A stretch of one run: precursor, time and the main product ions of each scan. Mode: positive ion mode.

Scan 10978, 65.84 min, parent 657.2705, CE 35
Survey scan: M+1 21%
221.1211	8
253.2014	12
369.3609	10
381.1505	9
481.3632	10
525.4641	10
621.3539	13
635.2372	9
639.3900	100
641.3716	10

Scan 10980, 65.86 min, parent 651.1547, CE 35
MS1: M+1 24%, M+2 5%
271.0349	82
272.1173	100
434.0626	10
475.6614	2
476.2877	5
501.9459	2
519.2549	27
520.1993	77
566.0557	8
633.6530	3

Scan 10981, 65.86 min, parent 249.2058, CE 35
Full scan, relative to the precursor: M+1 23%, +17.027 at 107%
101.0003	5
116.9896	10
172.9988	100
175.0161	8
189.0156	2
190.8954	3
193.1240	3
203.1115	4
221.2417	3
231.0591	27

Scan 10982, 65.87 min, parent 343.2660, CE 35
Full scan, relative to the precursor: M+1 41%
240.2584	2
254.9627	2
269.2156	2
296.9647	2
301.3140	2
307.2969	4
314.3339	13
315.3738	7
325.2599	100
326.2151	3

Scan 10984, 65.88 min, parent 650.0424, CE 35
272.1933	22
461.6549	42
488.7390	27
557.4247	21
588.4642	38
593.5372	26
603.4413	24
604.1982	42
609.8419	43
631.3035	100

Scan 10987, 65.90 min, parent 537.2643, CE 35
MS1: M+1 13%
267.2545	2
269.1273	1
309.0285	1
327.1938	2
355.2381	11
373.2092	100
391.3444	5
491.1545	2
519.0732	4

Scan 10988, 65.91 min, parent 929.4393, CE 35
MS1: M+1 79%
645.4021	7
677.3105	15
749.2609	8
767.3050	100
791.4261	3
809.1605	2
857.3610	2
875.5294	5
893.3693	4
911.4479	2

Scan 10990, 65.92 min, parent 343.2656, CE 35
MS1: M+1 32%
213.0917	1
240.2841	5
247.2566	2
269.1772	2
296.8226	2
301.0964	2
307.2598	4
315.3637	8
325.3047	100
326.2092	1

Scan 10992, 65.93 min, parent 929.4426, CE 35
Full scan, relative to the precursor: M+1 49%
645.3688	6
677.3948	18
731.4138	3
749.3242	10
767.3713	100
791.4160	2
809.4278	1
875.4721	4
893.4879	3
911.2550	2

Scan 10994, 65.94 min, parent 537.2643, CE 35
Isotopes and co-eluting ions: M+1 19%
215.0792	1
233.2249	2
251.2544	2
267.2731	2
327.2843	1
355.3505	8
373.2661	100
391.2662	3
519.3257	4

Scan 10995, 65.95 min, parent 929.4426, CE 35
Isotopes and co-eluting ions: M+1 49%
677.3493	7
678.4200	17
750.2733	13
767.4075	22
768.4371	100
792.3935	5
810.1416	3
876.3895	7
894.3854	5
912.1678	3

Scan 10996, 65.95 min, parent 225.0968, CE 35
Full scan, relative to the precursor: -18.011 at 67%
165.0001	13
167.1422	9
179.0699	23
182.9842	12
183.9329	36
189.1523	12
197.0372	18
207.1071	100
208.1046	10
208.9807	26

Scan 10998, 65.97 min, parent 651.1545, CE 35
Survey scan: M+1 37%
271.0824	100
403.2677	1
433.0701	3
475.1646	4
501.1279	1
519.1558	66
565.1340	6
633.1109	1

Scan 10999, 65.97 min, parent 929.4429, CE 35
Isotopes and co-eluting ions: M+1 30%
645.4138	7
677.3686	13
731.2786	3
749.4220	11
766.6609	7
767.3103	100
791.3078	3
875.4951	5
893.3306	5
911.2651	3

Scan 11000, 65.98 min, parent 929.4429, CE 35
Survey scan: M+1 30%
646.4385	9
677.4625	5
678.4391	11
732.1419	2
750.3156	10
767.4855	33
768.4078	100
876.5162	4
894.5057	6
912.4112	3

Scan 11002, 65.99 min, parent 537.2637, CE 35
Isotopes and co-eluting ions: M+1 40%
267.1699	1
327.3054	3
355.2845	10
373.2192	100
391.2322	4
491.2291	2
518.7615	2
519.4453	4

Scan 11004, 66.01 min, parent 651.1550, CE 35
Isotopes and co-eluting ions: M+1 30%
271.0599	100
403.2226	2
433.1008	5
475.1533	4
501.0904	1
519.1862	57
565.0974	4
633.3282	2

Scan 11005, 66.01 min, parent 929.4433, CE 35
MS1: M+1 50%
646.4379	6
677.4703	5
678.4342	14
749.6229	3
750.4145	9
767.3776	18
768.3917	100
810.2774	4
876.3765	6
894.3765	4

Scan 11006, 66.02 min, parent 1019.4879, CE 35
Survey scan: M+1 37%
311.0404	40
461.3179	8
709.1373	10
821.3600	8
839.2412	14
857.2507	100
889.3506	16
943.3558	8
983.4475	10
1001.1990	24

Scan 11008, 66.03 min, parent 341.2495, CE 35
109.1046	3
135.0197	3
147.0010	2
173.2064	2
209.1202	2
223.2835	2
283.2435	2
297.1652	3
313.3011	2
323.1768	100

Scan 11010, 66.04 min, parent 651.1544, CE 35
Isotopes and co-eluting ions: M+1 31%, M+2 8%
271.1119	100
403.2025	3
433.1141	5
475.2170	3
501.0758	3
519.1302	66
565.1136	6
632.9943	3

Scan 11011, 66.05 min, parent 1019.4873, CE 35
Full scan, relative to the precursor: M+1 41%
311.0984	42
461.5107	9
691.4139	11
727.1805	9
803.3652	8
821.2592	11
839.2291	18
857.3170	100
889.1559	22
1001.3848	26

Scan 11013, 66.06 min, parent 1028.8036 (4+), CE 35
323.1727	55
559.5988	32
719.6585	36
732.8660	100
781.3253	43
910.5234	54
1011.0226	75
1012.6981	48
1141.9956	45
1815.9923	58

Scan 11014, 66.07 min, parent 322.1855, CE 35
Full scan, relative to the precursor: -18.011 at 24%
98.9089	7
111.0536	9
209.1604	4
250.2135	10
250.8783	4
264.1643	8
286.7556	6
300.1952	12
304.0106	100
305.1555	12

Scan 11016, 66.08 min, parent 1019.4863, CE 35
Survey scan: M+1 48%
311.1832	29
529.4888	16
709.6646	14
727.2250	13
821.4139	11
839.3873	17
857.2684	100
889.4456	24
943.3043	14
1001.2782	32

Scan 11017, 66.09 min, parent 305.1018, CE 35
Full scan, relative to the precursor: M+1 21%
203.0052	100
287.2184	2

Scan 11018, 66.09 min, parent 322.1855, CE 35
160.1262	7
244.0723	5
254.7467	5
276.2513	11
285.9858	6
286.7924	8
294.2237	12
304.0960	100
304.9882	8
308.1695	6

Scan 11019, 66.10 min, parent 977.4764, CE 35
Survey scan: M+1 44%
487.2502	3
649.4113	7
667.3143	55
685.3628	14
739.5052	4
797.2957	10
815.2965	100
829.3212	11
847.2328	10
959.3865	7

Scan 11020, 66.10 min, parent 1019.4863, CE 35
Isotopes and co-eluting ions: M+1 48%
311.1175	24
312.1274	17
728.4047	14
822.3879	16
840.3956	19
857.2554	17
858.2767	100
890.3232	26
944.2723	22
1002.3229	39

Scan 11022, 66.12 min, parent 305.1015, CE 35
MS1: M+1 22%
202.9973	100
287.1361	3

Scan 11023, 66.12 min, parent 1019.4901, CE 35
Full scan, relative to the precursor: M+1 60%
311.1108	39
710.3447	28
728.2791	28
839.2495	30
840.4008	30
857.6309	25
858.3271	100
890.1859	32
984.2113	21
1002.2896	60

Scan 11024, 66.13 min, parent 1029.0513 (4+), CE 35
371.4265	37
727.3431	42
780.1890	53
795.0620	53
927.2180	40
958.2009	62
985.1023	35
1009.9814	52
1075.1420	100
1131.8074	75

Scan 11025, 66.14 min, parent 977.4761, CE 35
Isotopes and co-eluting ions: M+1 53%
563.6019	3
649.4328	6
667.4898	54
685.3396	15
739.4210	3
797.3638	9
815.2691	100
829.3005	12
847.2693	8
959.3030	7

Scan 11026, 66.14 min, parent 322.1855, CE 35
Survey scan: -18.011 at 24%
96.9897	11
111.0294	15
175.8916	12
205.0411	12
276.1145	11
294.1250	10
303.3283	25
304.1058	100
305.0922	41
308.2164	9

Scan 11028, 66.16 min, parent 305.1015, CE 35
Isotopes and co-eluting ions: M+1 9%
202.9957	100
287.1276	2

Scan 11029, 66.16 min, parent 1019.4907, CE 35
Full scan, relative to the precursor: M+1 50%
311.1549	34
312.2555	8
710.3257	10
728.3911	27
786.1331	9
840.3634	25
857.2667	14
858.3010	100
890.2700	16
1002.3174	25

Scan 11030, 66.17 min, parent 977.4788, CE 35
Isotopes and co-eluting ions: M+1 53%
649.4622	6
667.3976	50
685.2430	17
739.3738	6
779.4411	4
797.2603	12
815.2807	100
829.3655	7
847.3742	6
901.3388	4

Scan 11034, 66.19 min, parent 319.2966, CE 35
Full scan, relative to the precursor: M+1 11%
265.2680	4
283.2626	47
301.2148	100

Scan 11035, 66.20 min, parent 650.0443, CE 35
271.2169	43
301.1030	51
407.4333	40
499.1940	36
559.4262	39
576.4806	63
585.4211	50
617.6588	50
631.2360	89
632.2985	100

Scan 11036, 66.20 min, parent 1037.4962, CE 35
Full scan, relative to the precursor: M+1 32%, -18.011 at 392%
728.2195	7
857.1769	11
877.5392	11
907.0657	8
956.6947	5
994.5667	8
996.0033	6
1003.4041	36
1020.7657	16
1021.4071	100

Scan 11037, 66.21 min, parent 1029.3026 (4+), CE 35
485.4721	36
558.9311	27
840.7775	52
866.5563	50
867.2697	36
909.3944	32
916.4398	34
923.8556	39
954.6064	27
1387.3380	100

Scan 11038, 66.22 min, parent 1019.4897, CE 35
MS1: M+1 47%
311.1583	41
312.1016	33
729.3085	24
841.1631	44
858.5361	62
859.3499	89
873.2158	24
890.1432	50
985.3677	32
1003.2266	100

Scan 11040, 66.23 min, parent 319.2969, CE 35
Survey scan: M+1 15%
265.3600	4
271.3520	1
283.2759	40
301.2241	100

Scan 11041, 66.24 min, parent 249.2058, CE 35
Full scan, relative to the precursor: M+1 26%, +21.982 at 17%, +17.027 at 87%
100.8795	7
114.9314	31
116.9869	15
172.9883	100
174.9102	8
190.8589	2
203.1170	5
205.1274	2
221.2329	4
231.0156	27

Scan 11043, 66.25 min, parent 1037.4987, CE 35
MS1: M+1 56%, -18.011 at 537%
659.6609	8
759.2638	6
771.0424	13
790.8619	6
841.2274	13
871.2483	7
995.3279	5
1003.3174	70
1021.2357	100
1029.1230	10

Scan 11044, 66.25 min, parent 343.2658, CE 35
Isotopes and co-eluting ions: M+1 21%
255.0051	1
269.2141	1
307.1931	4
325.2727	100

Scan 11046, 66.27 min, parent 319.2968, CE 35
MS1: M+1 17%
253.3187	2
265.3152	4
283.2782	43
301.2517	100

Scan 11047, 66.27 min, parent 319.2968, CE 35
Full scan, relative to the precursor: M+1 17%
254.2540	2
265.7499	2
284.2954	43
302.2788	100

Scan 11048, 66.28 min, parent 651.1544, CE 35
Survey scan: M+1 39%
271.0300	98
272.0977	100
404.2401	4
434.0289	4
476.2242	7
519.2651	36
520.1613	93
566.1070	9
633.0635	4
634.1789	4

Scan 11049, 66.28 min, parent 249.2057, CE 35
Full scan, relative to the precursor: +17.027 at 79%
100.9882	5
116.9668	10
132.8322	2
172.9362	100
174.9142	7
189.0410	2
193.1177	3
207.1205	2
221.1580	2
231.0995	24

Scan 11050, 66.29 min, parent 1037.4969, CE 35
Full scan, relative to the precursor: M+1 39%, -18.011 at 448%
519.3368	18
581.6301	11
875.5627	15
907.3398	12
915.3190	9
928.6842	25
993.5780	11
1001.1580	73
1003.4753	8
1019.2820	100

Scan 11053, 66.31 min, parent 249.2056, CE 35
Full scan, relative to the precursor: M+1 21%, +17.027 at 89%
101.0258	5
115.0475	27
116.9323	10
132.8748	2
173.0343	100
175.0111	9
193.1324	3
203.1853	2
213.1266	2
230.9737	21

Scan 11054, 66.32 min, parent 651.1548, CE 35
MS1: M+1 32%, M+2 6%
271.0032	99
272.1270	91
403.2517	3
404.2628	4
434.1844	8
476.1865	6
519.1236	34
520.1551	100
566.2004	11
633.5246	3

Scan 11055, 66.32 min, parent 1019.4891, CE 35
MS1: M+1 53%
311.1650	14
312.2306	10
313.0820	18
462.7119	12
841.2629	32
859.1772	100
873.5022	10
890.0790	27
891.3744	14
1003.3768	34

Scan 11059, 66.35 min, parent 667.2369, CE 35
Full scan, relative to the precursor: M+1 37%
272.9839	25
287.3163	33
321.1649	23
323.3706	19
453.1858	52
455.2852	19
473.4381	18
505.0521	100
534.5771	25
649.2343	59

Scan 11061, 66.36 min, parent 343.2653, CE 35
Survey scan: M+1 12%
109.0103	1
122.9105	1
213.0784	1
240.2483	1
247.2106	2
282.3388	2
307.3284	7
315.3085	7
325.2535	100
326.2774	2

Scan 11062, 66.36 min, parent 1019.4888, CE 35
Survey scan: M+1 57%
310.9202	40
312.2465	23
777.9656	29
840.8770	17
857.9629	31
858.7505	28
859.3789	100
889.8684	64
891.1777	36
1003.4575	63

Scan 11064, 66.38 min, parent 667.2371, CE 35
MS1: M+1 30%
287.2014	43
319.3523	18
323.0431	22
401.1492	21
455.2715	17
460.9273	19
505.0428	100
535.0862	53
622.4297	23
649.3640	94

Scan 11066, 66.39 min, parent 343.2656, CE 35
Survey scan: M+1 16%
247.2003	1
269.0353	1
307.3751	5
314.3571	16
315.3401	6
325.2296	100
325.9948	2

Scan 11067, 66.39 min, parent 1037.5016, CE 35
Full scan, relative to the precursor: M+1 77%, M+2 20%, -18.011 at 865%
662.4813	12
683.3643	5
709.3257	8
727.6207	8
857.1173	11
875.7633	10
903.3334	10
905.3501	8
1019.1487	100

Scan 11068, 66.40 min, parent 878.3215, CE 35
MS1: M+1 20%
319.6994	58
341.9705	36
412.9196	51
445.6818	36
475.5493	31
478.2045	56
572.2790	100
748.2172	39
818.2640	66
860.4406	60

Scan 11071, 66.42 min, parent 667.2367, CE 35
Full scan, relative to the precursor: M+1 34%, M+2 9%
227.1325	18
287.1624	92
371.2036	18
449.4366	20
505.1545	100
523.4709	37
535.2493	56
569.1929	24
629.2090	19
649.1898	66

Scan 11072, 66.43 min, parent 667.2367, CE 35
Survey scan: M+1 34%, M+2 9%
322.1427	49
455.2485	53
456.0428	35
506.0020	57
508.8561	33
535.3100	35
536.2288	79
610.5960	40
635.7332	43
647.9461	100

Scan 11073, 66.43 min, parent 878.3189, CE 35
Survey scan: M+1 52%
315.3633	28
458.2473	26
630.4481	47
671.4583	41
804.7711	45
838.2383	31
849.6952	47
855.9139	100
860.3591	77
861.0742	29

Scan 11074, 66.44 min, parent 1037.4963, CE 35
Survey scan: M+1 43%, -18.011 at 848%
307.2276	15
309.1204	4
519.5490	21
727.2943	6
854.9971	5
875.4836	15
983.0944	5
1001.2400	20
1015.4397	5
1019.2871	100

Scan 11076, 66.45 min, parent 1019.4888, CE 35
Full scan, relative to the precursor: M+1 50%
311.0193	56
461.3596	14
709.4479	11
727.1337	18
821.4751	13
839.4319	26
856.8141	17
857.4402	100
889.2054	20
1001.4298	35

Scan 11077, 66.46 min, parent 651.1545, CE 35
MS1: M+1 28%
271.0674	100
403.2776	3
433.1248	5
475.0231	3
501.1824	2
519.1202	59
565.1198	5
633.3439	2

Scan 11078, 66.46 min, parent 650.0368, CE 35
269.1881	39
475.4661	39
478.3795	37
487.3232	37
589.2954	48
605.4601	37
617.4013	37
618.3748	46
631.2188	100
631.9929	38

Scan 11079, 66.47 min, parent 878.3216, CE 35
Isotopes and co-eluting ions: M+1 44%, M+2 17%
459.2739	46
568.8185	93
831.7546	100

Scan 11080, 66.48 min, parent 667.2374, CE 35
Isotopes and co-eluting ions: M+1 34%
243.1065	35
288.2084	55
346.0260	29
453.3453	28
491.0078	34
505.5078	32
506.2540	100
608.7748	35
633.1563	29
650.9779	38

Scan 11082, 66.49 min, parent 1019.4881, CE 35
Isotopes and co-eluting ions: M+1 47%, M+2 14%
311.0310	43
461.4308	8
709.4271	10
727.1497	16
821.2073	7
839.3420	32
857.1843	100
871.2826	9
889.3269	16
1001.3126	32

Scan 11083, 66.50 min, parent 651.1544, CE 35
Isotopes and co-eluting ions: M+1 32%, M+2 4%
271.0353	100
403.2408	5
432.9947	5
475.1053	4
501.1032	2
519.0560	59
564.6395	1
565.2440	5
632.9307	1

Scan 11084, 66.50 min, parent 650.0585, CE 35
248.2675	19
455.0701	20
472.9651	16
505.2864	22
535.3561	19
555.2667	19
592.1390	15
617.4448	100
631.2535	83
632.2963	52

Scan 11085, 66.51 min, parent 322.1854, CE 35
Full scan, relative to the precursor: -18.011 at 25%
111.0672	18
113.0688	20
232.8370	7
234.1968	8
268.8439	6
278.2675	8
280.9428	6
304.0885	100
304.7778	19
308.0887	7

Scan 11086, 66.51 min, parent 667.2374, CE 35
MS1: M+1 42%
281.2780	31
455.3602	42
505.4367	20
506.2371	41
520.2344	17
566.2629	21
567.3566	16
606.6080	15
633.0695	27
650.2900	100

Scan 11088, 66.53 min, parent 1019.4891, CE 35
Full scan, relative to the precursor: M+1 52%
311.1146	51
461.3952	11
709.3392	12
727.2842	19
821.4366	15
839.3522	31
857.1829	100
889.2109	20
983.3201	12
1001.1918	33

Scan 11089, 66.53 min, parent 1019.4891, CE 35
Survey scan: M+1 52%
311.0743	29
462.2836	7
728.4062	9
822.4525	11
840.2660	17
857.4240	12
858.2042	100
890.3882	10
1002.0991	19
1002.7754	7

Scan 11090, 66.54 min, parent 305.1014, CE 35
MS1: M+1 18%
202.9857	100
287.2030	2

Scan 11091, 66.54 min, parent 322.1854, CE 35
111.0194	17
124.9910	5
168.9174	8
276.0600	8
280.9586	8
285.3074	17
293.1773	7
294.9885	16
304.1653	100
313.2234	9

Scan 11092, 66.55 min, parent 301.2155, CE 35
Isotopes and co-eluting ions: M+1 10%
135.0714	5
137.1063	9
147.0838	5
171.2193	7
173.1486	15
255.0721	4
265.1733	17
283.1869	100
286.0964	23
287.1108	4

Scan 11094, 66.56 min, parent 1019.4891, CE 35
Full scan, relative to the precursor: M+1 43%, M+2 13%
311.0516	33
312.2012	14
728.2424	24
822.5875	8
840.1157	43
858.2180	100
889.7180	10
890.3226	28
944.3186	10
1002.3844	50

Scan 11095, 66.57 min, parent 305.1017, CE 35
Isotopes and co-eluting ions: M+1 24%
202.9917	100
287.1956	2

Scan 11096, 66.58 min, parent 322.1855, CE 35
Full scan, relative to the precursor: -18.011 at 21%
99.0394	7
111.0599	22
120.9461	7
266.2006	8
278.1913	10
285.3420	12
286.2946	10
303.3734	33
304.0118	100
304.7488	33

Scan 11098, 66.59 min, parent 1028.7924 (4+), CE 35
699.4425	39
778.8623	100
898.7057	45
967.7866	67
985.7751	62
1013.2723	74
1198.6924	56
1227.1897	70
1349.4153	54
1384.3727	54

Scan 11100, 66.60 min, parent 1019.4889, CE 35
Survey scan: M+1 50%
311.1283	50
312.1236	24
692.4956	10
728.2250	30
822.2494	10
840.4089	42
857.2803	20
858.2881	100
890.3512	23
1002.4545	24

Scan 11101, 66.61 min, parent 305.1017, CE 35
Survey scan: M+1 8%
203.0037	100
287.1535	1

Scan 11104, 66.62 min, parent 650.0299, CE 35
326.3799	33
475.2388	37
517.3391	27
575.2589	27
587.2075	41
603.1532	23
606.2122	34
617.2104	82
631.3134	100
632.1900	77

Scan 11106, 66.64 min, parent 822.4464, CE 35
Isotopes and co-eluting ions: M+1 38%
395.4274	12
445.4645	13
463.3328	34
571.7809	10
607.3769	100
625.6593	14
697.3073	13
733.4290	12
751.3010	12
804.2502	11

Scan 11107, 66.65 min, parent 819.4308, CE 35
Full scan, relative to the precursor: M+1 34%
301.0281	5
481.3466	5
517.5094	8
519.5192	5
670.1901	4
683.5999	5
743.4034	6
761.5107	6
801.2336	100
805.9549	6

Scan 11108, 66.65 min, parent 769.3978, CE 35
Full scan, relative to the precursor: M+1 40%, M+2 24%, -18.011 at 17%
389.4465	14
425.0614	22
463.4004	13
571.0272	13
589.4262	18
605.3825	15
607.3602	40
645.7385	13
723.4739	22
751.5303	100

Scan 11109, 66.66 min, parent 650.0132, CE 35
271.2813	19
393.4173	26
479.0889	19
509.4360	21
575.7688	36
587.3810	18
616.7705	78
617.5551	29
631.5296	100
632.3511	60

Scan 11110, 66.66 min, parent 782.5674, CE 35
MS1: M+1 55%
403.1564	35
502.3392	41
520.2543	47
554.3657	39
557.3096	35
626.2580	48
689.6036	53
706.5516	42
711.2880	43
764.1703	100

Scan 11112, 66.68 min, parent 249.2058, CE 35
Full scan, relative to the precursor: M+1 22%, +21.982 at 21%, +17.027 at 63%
100.9398	8
114.9568	41
116.9131	14
173.1133	100
175.0766	11
190.8774	4
203.0906	5
206.9708	4
221.1086	4
231.0727	32

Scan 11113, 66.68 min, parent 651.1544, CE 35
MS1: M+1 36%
271.0612	100
272.0555	88
403.3174	5
404.2919	5
433.0185	3
434.2049	5
476.1096	6
519.0956	22
520.1088	87
566.2149	7

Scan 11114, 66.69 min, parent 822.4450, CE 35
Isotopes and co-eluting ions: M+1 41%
445.3839	6
463.3654	35
518.2796	7
607.3859	100
751.1330	8
751.7938	11
769.3082	7
785.2603	6
790.1685	4
803.9497	5

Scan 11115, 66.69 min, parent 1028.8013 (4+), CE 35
493.1174	58
775.3788	61
828.9253	45
829.5797	100
858.9478	45
866.5669	81
899.3408	58
983.0295	64
998.3701	43
1282.6512	49

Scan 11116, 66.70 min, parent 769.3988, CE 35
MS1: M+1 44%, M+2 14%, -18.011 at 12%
471.1918	10
505.3195	9
537.3458	13
573.4554	11
607.3766	51
637.1512	24
659.4022	18
712.0818	12
715.1491	10
751.2690	100

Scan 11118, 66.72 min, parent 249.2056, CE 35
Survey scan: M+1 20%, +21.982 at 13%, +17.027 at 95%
100.9952	6
114.9207	32
116.9797	17
173.0941	100
174.9124	8
189.1126	3
191.0191	3
193.0231	4
203.0686	7
231.0516	30

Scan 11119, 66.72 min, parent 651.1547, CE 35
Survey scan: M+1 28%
271.1458	100
272.1102	98
404.2288	7
433.1135	3
433.9596	8
475.5273	4
519.2607	32
520.1420	93
566.1143	11
634.2164	4

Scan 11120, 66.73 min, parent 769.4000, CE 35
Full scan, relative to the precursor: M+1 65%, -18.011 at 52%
248.0219	18
395.4551	21
474.3644	28
557.3637	27
607.3199	95
611.6678	21
622.9079	22
671.4376	23
733.3937	61
751.4329	100

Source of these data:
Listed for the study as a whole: Petroselinum crispum, blank sample
Instrument: LTQ-FT (Thermo Fisher Scientific)
Sample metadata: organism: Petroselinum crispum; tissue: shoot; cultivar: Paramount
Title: LC-MS analysis of parsley
Repository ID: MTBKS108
